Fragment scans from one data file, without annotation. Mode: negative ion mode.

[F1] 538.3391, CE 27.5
[92.232, 1000]
[90.193, 815]
[79.720, 725]
[66.926, 668]
[55.749, 622]
[52.439, 615]

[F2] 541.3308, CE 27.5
[541.332, 1000]
[59.014, 24]
[496.026, 24]
[523.267, 22]
[332.240, 19]
[95.979, 17]
[126.084, 16]

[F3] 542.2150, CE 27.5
[294.101, 1000]
[510.188, 1000]
[293.094, 414]
[434.172, 187]
[160.040, 186]
[279.077, 174]
[542.214, 162]
[478.163, 146]
[267.114, 102]
[326.090, 98]
[326.127, 96]
[466.199, 92]
[265.096, 61]
[266.106, 60]
[311.104, 59]
[253.098, 51]
[265.061, 44]
[448.188, 43]
[295.108, 40]
[416.162, 38]
[250.111, 34]
[372.173, 20]

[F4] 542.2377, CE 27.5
[78.959, 1000]
[542.236, 710]
[282.038, 693]
[96.969, 229]
[240.027, 38]

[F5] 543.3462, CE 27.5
[543.347, 1000]
[505.354, 54]
[59.014, 23]
[210.169, 12]
[243.137, 12]
[97.870, 11]
[173.003, 10]

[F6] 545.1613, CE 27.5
[545.162, 1000]
[193.908, 455]
[196.895, 442]
[78.959, 389]
[179.892, 344]
[527.152, 198]
[116.928, 164]
[110.985, 149]
[115.921, 126]
[194.916, 125]
[99.926, 107]
[178.884, 93]
[180.900, 93]
[100.933, 44]
[167.011, 36]
[164.905, 32]
[277.220, 29]
[73.060, 25]
[339.945, 22]
[61.988, 21]
[355.744, 21]
[68.053, 19]

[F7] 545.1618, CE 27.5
[545.162, 1000]
[196.895, 541]
[193.908, 396]
[78.959, 328]
[179.892, 234]
[527.152, 123]
[99.926, 111]
[110.985, 107]
[180.900, 107]
[178.884, 104]
[194.916, 89]
[116.929, 74]
[115.921, 67]
[167.011, 59]
[181.908, 50]
[59.014, 27]
[249.934, 27]
[164.996, 24]
[210.910, 24]
[61.988, 23]
[277.218, 23]
[252.921, 18]
[100.934, 17]
[267.945, 17]
[150.980, 16]
[163.897, 16]
[266.937, 16]
[155.951, 15]

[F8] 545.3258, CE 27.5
[101.321, 1000]
[532.140, 945]
[78.555, 904]
[177.962, 848]
[80.940, 772]
[53.383, 770]
[83.611, 754]

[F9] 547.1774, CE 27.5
[547.177, 1000]
[196.895, 509]
[193.908, 342]
[78.959, 273]
[179.892, 165]
[180.900, 109]
[110.985, 103]
[99.926, 97]
[178.884, 93]
[115.921, 87]
[194.915, 85]
[116.928, 84]
[529.166, 81]
[279.233, 63]
[210.910, 49]
[164.996, 48]
[167.011, 38]
[249.933, 37]
[164.904, 29]
[252.921, 18]
[266.936, 16]
[250.942, 15]
[267.945, 14]
[299.058, 14]
[59.014, 12]
[100.934, 12]
[150.980, 12]
[235.918, 12]

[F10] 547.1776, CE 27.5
[547.178, 1000]
[193.908, 314]
[78.959, 299]
[179.892, 273]
[196.895, 264]
[194.916, 187]
[164.905, 170]
[178.884, 114]
[100.934, 107]
[110.985, 106]
[116.929, 100]
[529.166, 98]
[115.921, 93]
[99.926, 92]
[180.900, 78]
[249.934, 62]
[279.233, 39]
[236.927, 30]
[167.012, 18]
[178.920, 17]
[250.944, 14]
[266.938, 14]
[379.285, 14]
[181.908, 13]
[195.924, 13]
[59.014, 12]
[163.898, 12]
[150.980, 11]

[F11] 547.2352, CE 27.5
[547.236, 1000]
[474.204, 483]
[503.246, 322]
[460.232, 192]
[447.256, 165]
[475.254, 153]
[443.225, 150]
[488.222, 133]
[444.232, 119]
[459.182, 76]
[459.253, 58]
[457.242, 35]
[519.239, 34]
[432.231, 33]
[473.199, 23]
[429.209, 22]
[283.025, 20]
[503.124, 20]
[458.250, 18]
[485.240, 10]

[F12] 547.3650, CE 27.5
[59.014, 1000]
[283.024, 97]
[503.121, 77]
[298.048, 73]
[311.224, 63]
[57.034, 50]
[299.057, 50]
[99.045, 45]
[487.337, 44]

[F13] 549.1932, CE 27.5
[549.193, 1000]
[193.908, 298]
[78.959, 294]
[196.895, 237]
[179.892, 236]
[194.916, 133]
[115.921, 112]
[99.926, 98]
[116.929, 98]
[164.905, 98]
[180.900, 92]
[178.885, 88]
[100.934, 87]
[281.249, 65]
[110.985, 63]
[249.934, 47]
[181.908, 36]
[236.927, 17]
[150.980, 16]
[505.224, 16]
[531.181, 16]
[195.924, 13]
[155.951, 12]
[102.120, 10]
[167.011, 10]
[219.923, 10]
[487.215, 10]
[154.944, 9]

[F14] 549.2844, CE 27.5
[549.286, 1000]
[67.917, 61]
[194.766, 61]
[431.772, 61]

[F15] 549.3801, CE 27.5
[59.014, 1000]
[549.381, 185]

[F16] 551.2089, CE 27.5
[551.209, 1000]
[193.908, 303]
[196.895, 267]
[78.959, 249]
[179.892, 218]
[194.916, 156]
[164.905, 121]
[115.921, 109]
[178.884, 106]
[110.985, 101]
[180.900, 97]
[116.928, 85]
[100.934, 79]
[99.926, 70]
[283.264, 67]
[236.926, 26]
[249.935, 24]
[96.960, 21]
[255.976, 20]

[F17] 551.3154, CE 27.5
[551.314, 1000]
[59.014, 393]
[369.828, 342]
[262.103, 340]
[514.248, 323]
[151.900, 288]
[81.938, 286]
[137.835, 267]

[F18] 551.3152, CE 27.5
[551.320, 1000]
[509.864, 588]
[545.981, 588]
[95.104, 543]
[61.988, 542]
[146.092, 503]

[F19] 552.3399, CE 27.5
[61.988, 1000]
[59.014, 33]

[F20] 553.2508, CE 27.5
[127.076, 1000]
[171.066, 570]
[137.024, 168]
[93.034, 39]
[109.066, 31]

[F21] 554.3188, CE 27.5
[61.988, 1000]
[255.233, 39]
[256.237, 20]

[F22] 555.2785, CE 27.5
[115.921, 1000]
[100.934, 685]
[555.279, 314]
[99.926, 32]
[455.353, 31]

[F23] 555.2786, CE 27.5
[115.921, 1000]
[100.934, 555]
[555.279, 377]
[455.354, 48]

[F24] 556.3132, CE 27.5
[277.217, 1000]
[253.093, 116]
[59.014, 53]
[513.307, 44]
[277.240, 36]
[99.045, 31]
[149.086, 25]
[61.988, 24]
[171.029, 24]

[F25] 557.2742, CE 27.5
[557.273, 1000]
[211.134, 463]
[152.996, 317]
[329.234, 291]
[229.145, 255]
[78.959, 89]
[171.102, 73]
[183.139, 58]
[99.081, 41]
[171.006, 39]
[175.084, 17]
[193.124, 15]
[245.044, 15]
[118.051, 14]
[139.112, 14]
[227.032, 12]
[293.212, 12]
[311.221, 11]

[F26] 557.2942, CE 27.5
[115.921, 1000]
[100.934, 591]
[557.294, 339]
[99.926, 31]
[457.371, 24]

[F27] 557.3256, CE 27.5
[80.965, 1000]
[361.134, 340]
[503.212, 337]
[208.082, 183]
[448.005, 171]
[400.092, 163]
[455.970, 162]
[80.996, 125]
[87.043, 124]
[78.960, 119]

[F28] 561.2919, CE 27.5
[57.035, 1000]
[59.014, 943]
[99.045, 909]
[417.250, 821]
[175.040, 548]
[125.024, 387]
[89.024, 377]
[101.024, 359]
[193.051, 345]
[71.014, 284]
[459.260, 276]
[113.024, 259]
[160.016, 185]
[235.062, 185]
[134.037, 163]
[119.035, 142]
[295.082, 128]
[399.239, 119]
[191.071, 112]
[355.103, 93]
[265.071, 87]
[73.029, 75]
[299.056, 74]
[143.035, 67]
[179.056, 41]
[501.302, 40]
[85.029, 39]
[149.061, 39]

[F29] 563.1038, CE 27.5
[111.020, 1000]
[563.104, 672]
[78.959, 176]
[137.024, 106]
[96.970, 81]
[225.017, 78]
[431.121, 66]
[131.035, 63]
[131.046, 47]
[93.034, 24]
[451.077, 23]

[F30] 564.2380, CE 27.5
[564.238, 1000]
[491.208, 322]
[419.224, 201]
[476.185, 181]
[461.234, 85]
[433.241, 42]
[490.200, 41]
[476.257, 40]
[447.218, 35]
[477.191, 32]
[448.264, 25]
[505.227, 21]
[475.249, 20]
[405.209, 19]
[420.233, 19]
[447.263, 18]
[492.215, 13]
[520.248, 7]

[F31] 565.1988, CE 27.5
[149.045, 1000]
[89.024, 161]
[131.035, 70]
[73.029, 24]

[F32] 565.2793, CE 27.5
[565.276, 1000]
[61.988, 94]
[416.921, 83]
[167.997, 75]
[196.014, 74]
[133.836, 73]
[66.093, 71]
[271.956, 69]

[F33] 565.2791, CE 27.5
[565.276, 1000]
[63.204, 64]
[86.361, 64]
[62.555, 62]
[245.321, 59]
[91.071, 58]
[136.391, 57]
[182.531, 57]
[67.261, 55]
[69.654, 54]

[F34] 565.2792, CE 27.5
[565.278, 1000]
[505.354, 120]
[293.214, 73]
[333.798, 64]
[61.989, 60]
[149.846, 55]
[271.986, 55]
[329.835, 53]
[55.941, 52]
[90.912, 46]

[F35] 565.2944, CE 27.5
[230.464, 1000]
[187.079, 904]
[160.895, 840]
[259.427, 766]
[173.812, 764]

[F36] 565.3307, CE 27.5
[80.965, 1000]
[225.009, 846]
[94.981, 676]
[164.986, 644]
[59.014, 629]
[116.929, 613]
[331.401, 561]
[182.939, 557]
[131.074, 522]
[299.344, 506]
[259.748, 502]
[66.944, 423]

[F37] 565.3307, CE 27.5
[565.330, 1000]
[59.014, 47]
[386.232, 47]
[67.098, 42]
[192.045, 42]
[204.842, 41]

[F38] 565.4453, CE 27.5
[271.228, 1000]
[565.446, 771]
[225.223, 682]

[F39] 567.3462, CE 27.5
[567.348, 1000]
[99.045, 168]
[57.034, 147]
[125.024, 125]
[250.020, 125]
[262.823, 95]
[190.950, 93]
[111.947, 88]
[76.892, 85]
[83.993, 81]

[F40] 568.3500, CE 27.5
[61.988, 1000]
[115.880, 20]

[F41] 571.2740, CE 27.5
[115.921, 1000]
[100.934, 280]
[571.274, 236]
[99.926, 31]
[116.928, 26]

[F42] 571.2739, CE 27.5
[115.921, 1000]
[100.934, 269]
[571.274, 204]
[99.926, 26]
[116.929, 24]
[509.273, 21]

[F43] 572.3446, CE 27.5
[61.988, 1000]
[59.014, 24]

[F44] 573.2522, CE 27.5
[573.253, 1000]
[116.928, 329]
[99.926, 276]
[115.920, 193]
[251.973, 171]
[100.934, 85]
[233.964, 83]
[529.266, 38]
[383.332, 33]
[511.253, 29]
[252.982, 28]
[381.317, 27]
[555.241, 26]
[381.360, 22]
[237.960, 21]
[234.971, 20]
[461.832, 20]
[353.282, 19]
[464.706, 19]
[142.186, 18]
[193.166, 18]
[500.264, 18]
[101.979, 16]
[66.088, 15]

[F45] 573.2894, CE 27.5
[115.921, 1000]
[100.934, 262]
[573.289, 194]
[279.233, 53]
[436.177, 39]
[307.290, 37]
[208.052, 32]
[210.890, 32]

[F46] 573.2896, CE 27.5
[115.921, 1000]
[573.290, 363]
[100.934, 286]
[116.928, 36]

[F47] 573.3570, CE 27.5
[573.356, 1000]
[454.972, 692]
[119.855, 682]
[140.866, 676]
[58.055, 643]
[100.068, 632]
[77.001, 627]
[89.927, 539]

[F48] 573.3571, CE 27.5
[183.139, 1000]
[537.380, 533]
[301.166, 411]
[253.218, 186]
[165.129, 87]
[227.129, 58]
[235.207, 48]

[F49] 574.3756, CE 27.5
[285.996, 1000]
[293.843, 939]
[470.246, 858]
[96.053, 750]

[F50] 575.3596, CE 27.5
[59.014, 1000]
[575.355, 28]

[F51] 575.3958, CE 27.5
[59.014, 1000]

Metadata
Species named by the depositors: Astragalus membranaceus
MS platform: Q Exactive
Data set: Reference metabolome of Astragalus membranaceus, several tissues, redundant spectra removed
